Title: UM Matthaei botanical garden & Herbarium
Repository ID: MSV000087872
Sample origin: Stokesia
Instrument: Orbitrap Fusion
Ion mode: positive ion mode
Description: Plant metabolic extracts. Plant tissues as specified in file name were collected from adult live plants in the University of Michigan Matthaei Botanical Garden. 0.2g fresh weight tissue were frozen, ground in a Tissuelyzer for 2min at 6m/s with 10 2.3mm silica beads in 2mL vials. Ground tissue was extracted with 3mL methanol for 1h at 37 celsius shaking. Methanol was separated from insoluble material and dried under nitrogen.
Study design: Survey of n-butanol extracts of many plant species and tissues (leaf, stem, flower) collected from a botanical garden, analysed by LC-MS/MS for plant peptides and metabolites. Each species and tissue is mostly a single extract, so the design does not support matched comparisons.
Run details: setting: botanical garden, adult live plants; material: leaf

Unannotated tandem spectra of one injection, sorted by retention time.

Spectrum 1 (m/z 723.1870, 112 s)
(261.0285,36%);(279.0383,11%);(291.0364,6%);(321.0494,30%);(333.0492,5%);(351.0605,11%);(381.0709,44%);(399.0813,37%);(441.0915,100%);(453.0930,7%);(566.7120,4%);(662.0195,5%)

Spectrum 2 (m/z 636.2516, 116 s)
(426.1804,8%);(444.1883,20%);(462.1966,5%);(486.1973,4%);(504.2089,100%);(576.2307,6%);(636.2510,93%)

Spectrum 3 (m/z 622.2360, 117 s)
(116.9983,3%);(136.0620,13%);(146.9383,4%);(252.8315,4%);(268.1049,5%);(337.1277,5%);(398.9968,4%);(430.1724,22%);(472.1799,8%);(490.1938,72%);(622.2347,100%)

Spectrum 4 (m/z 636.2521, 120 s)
(54.0401,6%);(82.9173,9%);(82.9391,9%);(100.9410,6%);(121.0875,8%);(332.9791,23%);(333.0397,10%);(345.1770,8%);(391.0702,8%);(419.6522,10%);(426.1792,10%);(444.1854,23%);(504.2088,100%);(636.2524,93%)

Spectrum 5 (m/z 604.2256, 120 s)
(394.1527,5%);(412.1610,12%);(472.1830,100%);(604.2253,45%)

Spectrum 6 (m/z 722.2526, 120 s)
(147.1142,4%);(152.0572,4%);(332.9540,12%);(332.9951,9%);(432.1327,5%);(470.1659,13%);(488.1778,11%);(548.1983,6%);(590.2097,100%)

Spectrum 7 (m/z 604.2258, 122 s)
(394.1508,10%);(412.1617,22%);(454.1728,4%);(472.1830,100%);(604.2252,51%)

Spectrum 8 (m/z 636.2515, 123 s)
(54.9629,7%);(157.8820,7%);(212.0122,6%);(444.1873,19%);(472.1786,8%);(504.2094,100%);(510.8265,8%);(636.2501,95%)

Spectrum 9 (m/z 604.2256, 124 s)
(136.0621,4%);(394.1514,12%);(412.1614,27%);(454.1723,4%);(472.1830,100%);(544.2057,6%);(604.2252,57%)

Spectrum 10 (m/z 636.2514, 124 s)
(53.9073,4%);(56.0664,5%);(82.9194,6%);(251.9698,6%);(277.1063,6%);(332.9697,19%);(333.0035,6%);(333.0273,10%);(413.1176,6%);(444.1862,27%);(472.1826,13%);(504.2085,93%);(636.2509,100%)

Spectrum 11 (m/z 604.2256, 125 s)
(136.0617,5%);(394.1497,16%);(412.1618,42%);(454.1725,5%);(472.1829,100%);(544.1998,6%);(604.2241,79%)

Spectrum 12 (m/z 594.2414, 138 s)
(121.0158,3%);(193.1211,3%);(208.2641,4%);(209.0783,4%);(232.7688,3%);(291.7823,4%);(332.9049,4%);(332.9512,14%);(444.1861,6%);(462.1978,48%);(594.2407,100%)
